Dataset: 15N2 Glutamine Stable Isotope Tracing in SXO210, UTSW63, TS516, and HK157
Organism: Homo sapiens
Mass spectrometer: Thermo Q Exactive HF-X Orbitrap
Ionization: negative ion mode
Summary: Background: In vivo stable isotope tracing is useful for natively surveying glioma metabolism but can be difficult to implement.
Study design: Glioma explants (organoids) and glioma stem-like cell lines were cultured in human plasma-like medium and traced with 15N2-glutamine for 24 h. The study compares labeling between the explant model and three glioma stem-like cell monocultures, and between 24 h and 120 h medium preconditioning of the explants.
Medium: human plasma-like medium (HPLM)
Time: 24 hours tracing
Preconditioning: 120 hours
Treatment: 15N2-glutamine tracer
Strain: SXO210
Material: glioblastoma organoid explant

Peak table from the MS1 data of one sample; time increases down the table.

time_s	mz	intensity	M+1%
85	869.613	3.2e5	-
85	165.031	2.8e5	-
85	764.545	2.5e5	-
85	79.957	2.0e5	-
86	792.577	1.1e6	44
86	434.336	7.5e5	-
86	717.529	5.3e5	-
86	804.576	3.7e5	-
86	322.214	2.4e5	-
87	255.227	1.2e6	-
87	627.412	7.1e5	50
87	740.525	4.1e5	-
87	481.258	4.0e5	-
87	151.040	3.2e5	-
88	483.273	8.4e5	-
88	80.965	8.2e5	-
88	505.258	4.8e5	-
88	201.077	4.1e5	-
88	207.070	3.8e5	-
88	723.498	3.4e5	-
88	281.162	2.9e5	-
88	251.060	2.3e5	-
88	843.540	1.9e5	-
89	236.079	8.2e5	-
89	613.397	6.3e5	-
89	143.035	5.6e5	-
89	135.916	3.7e5	-
89	164.980	3.6e5	-
89	824.583	3.2e5	-
89	229.145	2.8e5	-
89	907.535	2.5e5	-
89	867.541	2.1e5	-
89	223.101	1.9e5	-
90	253.145	1.1e6	-
90	869.557	1.1e6	49
90	871.572	1.0e6	54
90	98.397	9.1e5	-
90	508.277	8.3e5	-
90	255.307	6.7e5	-
90	832.515	4.9e5	-
90	897.587	3.2e5	-
90	188.112	3.2e5	-
90	882.524	2.8e5	-
91	209.155	9.9e5	-
91	146.025	9.1e5	-
91	895.572	2.5e5	-
91	899.603	2.3e5	-
91	327.218	2.2e5	-
93	213.150	6.5e5	-
93	255.160	3.7e5	-
93	362.198	3.1e5	-
93	871.536	2.7e5	70
93	96.009	2.2e5	-
93	203.129	1.9e5	-
93	309.175	1.9e5	-
94	173.118	9.8e5	-
94	150.002	8.3e5	-
94	257.155	5.3e5	-
94	169.123	4.4e5	-
94	315.254	3.1e5	-
94	125.097	2.8e5	-
94	262.076	2.8e5	-
94	299.150	2.3e5	-
94	317.212	2.3e5	-
94	825.585	2.2e5	-
94	267.161	2.0e5	-
94	162.894	1.9e5	-
95	912.571	1.0e6	-
95	842.594	7.4e5	52
95	193.100	7.0e5	-
95	92.727	5.0e5	-
95	881.520	4.9e5	-
95	98.508	4.1e5	-
95	364.213	3.4e5	-
95	772.551	3.3e5	-
95	794.534	3.3e5	-
95	90.285	3.2e5	-
95	614.400	2.7e5	-
95	144.992	2.6e5	-
95	253.031	2.5e5	-
95	93.175	2.4e5	-
95	254.148	2.2e5	-
95	98.620	2.2e5	-
95	98.398	2.0e5	-
95	685.454	2.0e5	-
95	90.061	1.6e5	-
95	110.025	1.5e5	-
96	833.520	1.1e6	-
96	209.095	6.9e5	-
96	796.550	4.9e5	55
96	790.618	4.5e5	-
96	599.381	4.2e5	-
96	594.380	3.9e5	-
96	808.514	3.9e5	-
96	820.551	3.6e5	-
96	809.519	3.4e5	-
96	92.839	3.3e5	-
96	787.599	2.7e5	-
96	826.562	2.5e5	-
96	92.951	2.5e5	-
96	701.562	2.3e5	-
96	818.536	2.3e5	-
96	283.177	2.2e5	-
97	592.365	2.5e5	-
97	136.942	2.4e5	-
98	169.087	6.4e5	-
98	83.025	5.3e5	-
98	283.257	2.3e5	-
98	285.207	2.3e5	-
98	200.129	1.8e5	-
98	247.083	1.8e5	-
99	761.583	1.1e6	58
99	199.134	4.0e5	-
99	807.504	3.9e5	-
99	135.916	3.4e5	-
99	164.981	3.3e5	-
99	333.005	3.0e5	-
99	419.317	2.9e5	-
99	225.080	2.7e5	-
99	774.530	2.5e5	-
99	849.551	2.4e5	-
99	802.562	2.1e5	-
99	593.874	1.9e5	-
100	231.124	3.4e5	-
100	213.023	3.1e5	-
100	153.023	2.4e5	-
100	585.364	2.0e5	-
102	143.071	7.8e5	-
102	784.515	3.3e5	-
102	557.334	3.1e5	-
102	155.108	3.0e5	-
102	87.729	2.9e5	-
102	332.174	2.3e5	-
102	195.033	2.0e5	-
102	237.044	1.9e5	-
102	231.088	1.8e5	-
102	773.555	1.6e5	-
103	789.614	8.7e5	-
103	87.618	6.9e5	-
103	791.594	6.5e5	56
103	217.054	2.9e5	-
103	645.507	2.6e5	-
103	203.129	1.9e5	-
103	351.255	1.9e5	-
103	403.234	1.8e5	-
103	586.333	1.8e5	-
103	100.948	1.6e5	-
103	245.140	1.5e5	-
104	763.562	8.4e5	-
104	760.515	6.5e5	47
104	201.113	6.5e5	-
104	255.067	5.8e5	-
104	259.119	3.9e5	-
104	197.118	2.7e5	-
104	701.514	2.3e5	-
104	249.113	1.8e5	-
104	729.565	1.4e5	-
105	220.101	8.7e5	-
105	285.001	7.5e5	-
105	172.991	6.6e5	-
105	177.092	5.8e5	-
105	94.979	3.9e5	-
105	642.488	3.9e5	-
105	154.064	3.0e5	-
105	310.284	1.6e5	-
106	616.472	6.9e5	-
106	159.103	6.8e5	-
106	571.313	3.1e5	-
106	379.217	2.6e5	-
106	867.596	1.9e5	-
106	285.135	1.5e5	-
106	84.991	1.3e5	-
107	187.098	1.1e6	-
107	196.025	7.0e5	-
107	185.118	6.7e5	-
107	329.176	2.5e5	-
107	217.108	2.3e5	-
107	193.044	2.0e5	-
107	738.543	1.5e5	-
108	227.129	4.4e5	-
108	117.929	2.6e5	-
108	136.077	1.8e5	-
108	543.319	1.6e5	-
110	764.564	4.6e5	-
110	278.143	2.9e5	-
110	617.476	2.6e5	-
110	486.381	2.0e5	-
110	153.092	1.9e5	-
110	242.140	1.3e5	-
111	644.504	4.9e5	-
111	141.092	4.3e5	-
111	134.007	4.3e5	-
111	211.098	4.1e5	-
111	243.124	2.4e5	-
111	214.964	2.2e5	-
111	330.156	2.1e5	-
111	351.034	1.5e5	-
111	113.061	1.4e5	-
112	378.141	5.8e5	-
112	74.007	3.9e5	-
112	293.180	2.4e5	-
112	225.113	2.3e5	-
112	643.492	2.2e5	-
112	165.979	2.0e5	-
112	76.971	1.9e5	-
112	486.344	1.8e5	-
112	457.151	1.8e5	-
112	151.040	1.5e5	-
113	117.035	8.4e5	-
113	171.060	3.6e5	-
113	173.082	3.6e5	-
113	158.061	2.7e5	-
113	715.578	2.5e5	-
113	237.077	1.8e5	-
113	571.350	1.7e5	-
113	167.108	1.6e5	-
114	270.208	6.2e5	-
114	163.077	5.0e5	-
114	229.108	4.8e5	-
114	238.109	4.2e5	-
114	197.049	3.9e5	-
114	95.917	3.4e5	-
114	79.957	2.3e5	-
114	276.091	2.1e5	-
114	197.082	2.0e5	-
114	193.048	2.0e5	-
114	241.109	1.9e5	-
114	167.002	1.8e5	-
114	375.203	1.8e5	-
114	279.055	1.6e5	-
114	126.020	1.4e5	-
114	137.971	1.3e5	-
115	129.092	1.1e6	-
115	333.208	6.3e5	-
115	151.043	6.3e5	-
115	292.086	4.5e5	-
115	225.209	4.4e5	-
115	291.098	3.9e5	-
115	687.545	3.8e5	-
115	217.072	3.4e5	-
115	284.097	3.4e5	-
115	267.088	2.9e5	-
115	189.113	2.7e5	-
115	389.270	2.6e5	-
115	149.905	2.6e5	-
115	239.093	2.4e5	-
115	297.135	2.2e5	-
115	299.017	1.9e5	-
115	287.223	1.8e5	-
115	255.124	1.4e5	-
115	488.360	1.3e5	-
115	334.090	1.2e5	-
116	116.935	1.2e6	-
116	463.266	9.5e5	45
116	79.958	3.7e5	-
116	329.191	3.4e5	-
116	208.012	2.9e5	-
116	269.103	2.2e5	-
116	257.103	2.0e5	-
116	291.145	1.8e5	-
116	599.308	1.6e5	-
118	557.298	2.0e5	-
119	207.007	3.5e5	-
119	192.053	2.7e5	-
119	229.145	1.6e5	-
119	111.009	1.6e5	-
119	218.986	1.2e5	-
120	159.103	1.2e6	-
120	584.358	5.0e5	-
120	351.185	3.8e5	-
120	183.103	3.8e5	-
120	217.145	3.3e5	-
120	275.166	2.5e5	-
120	583.382	2.5e5	-
120	461.752	1.9e5	-
120	99.045	1.8e5	-
120	225.077	1.7e5	-
120	433.237	1.5e5	-
121	580.363	1.1e6	26
121	215.093	8.7e5	-
121	358.188	5.8e5	-
121	213.114	3.6e5	-
121	492.347	3.4e5	-
121	256.192	3.3e5	-
121	125.900	2.4e5	-
121	240.161	2.4e5	-
121	450.258	1.8e5	-
121	458.350	1.7e5	-
121	213.186	1.6e5	-
121	140.986	1.4e5	-
121	173.950	1.3e5	-
122	506.326	5.4e5	-
122	201.150	2.9e5	-
122	205.108	2.8e5	-
122	520.342	2.1e5	-
122	558.334	2.1e5	-
122	203.093	1.5e5	-
123	199.007	1.1e6	-
123	582.342	6.6e5	30
123	177.056	6.3e5	-
123	129.058	4.9e5	-
123	508.341	4.5e5	-
123	93.035	3.7e5	-
123	165.023	3.5e5	-
123	308.154	3.1e5	-
123	461.268	2.5e5	-
123	227.093	2.5e5	-
123	154.087	2.4e5	-
123	182.030	1.8e5	-
123	602.347	1.8e5	-
123	243.088	1.4e5	-
123	580.327	1.4e5	-
123	283.258	1.3e5	-
124	435.252	1.1e6	26
124	185.046	8.2e5	-
124	307.113	8.0e5	-
124	335.223	7.9e5	20
124	582.379	7.8e5	-
124	163.040	7.4e5	-
124	313.100	6.7e5	-
124	524.279	6.7e5	34
124	494.326	6.2e5	-
124	573.329	6.2e5	31
124	190.949	6.1e5	-
124	225.186	5.5e5	-
124	437.268	4.7e5	-
124	262.096	4.6e5	-
124	459.167	4.3e5	-
124	88.004	4.0e5	-
124	199.061	2.7e5	-
124	578.347	2.2e5	-
124	475.265	2.1e5	-
124	155.036	1.9e5	-
124	226.182	1.4e5	-
124	229.072	1.3e5	-
124	300.491	1.2e5	-
125	200.002	9.7e5	-
125	188.952	8.5e5	-
125	237.125	4.9e5	-
125	530.303	4.8e5	-
125	78.959	4.7e5	-
125	502.295	3.3e5	-
125	528.310	3.3e5	38
125	526.295	2.5e5	-
125	315.097	2.4e5	-
125	127.077	2.3e5	-
125	320.135	2.1e5	-
125	532.300	2.0e5	-
125	215.056	1.9e5	-
125	97.066	1.8e5	-
125	181.992	1.8e5	-
125	181.018	1.7e5	-
125	283.192	1.7e5	-
125	329.234	1.6e5	-
125	568.363	1.6e5	-
125	325.275	1.5e5	-
125	566.384	1.3e5	-
125	818.557	1.3e5	-
127	497.168	3.6e5	-
127	225.150	2.4e5	-
127	202.109	1.9e5	-
127	772.551	1.7e5	-
127	463.284	1.7e5	-
127	172.062	1.6e5	-
127	225.161	1.5e5	-
127	137.987	1.3e5	-
127	504.311	1.2e5	-
128	555.351	7.1e5	25
128	464.279	3.7e5	-
128	184.002	2.1e5	-
128	330.989	1.8e5	-
128	401.303	1.8e5	-
128	289.166	1.6e5	-
128	431.219	1.6e5	-
128	601.324	1.4e5	-
128	131.071	1.2e5	-
129	171.066	8.2e5	-
129	297.244	5.7e5	-
129	475.162	3.5e5	-
129	242.070	2.4e5	-
129	147.947	2.2e5	-
129	590.314	2.0e5	-
129	407.221	1.6e5	-
129	219.066	1.5e5	-
129	492.310	1.3e5	-
130	87.009	1.1e6	-
130	501.282	6.3e5	-
130	299.259	4.2e5	-
130	271.228	3.9e5	-
130	199.098	3.6e5	-
130	461.250	3.5e5	-
130	110.025	3.4e5	-
130	462.760	2.8e5	-
130	115.004	2.6e5	-
130	341.281	2.5e5	-
130	213.077	2.4e5	-
130	165.015	2.3e5	-
130	135.942	2.1e5	-
130	167.071	2.0e5	-
130	619.290	1.9e5	-
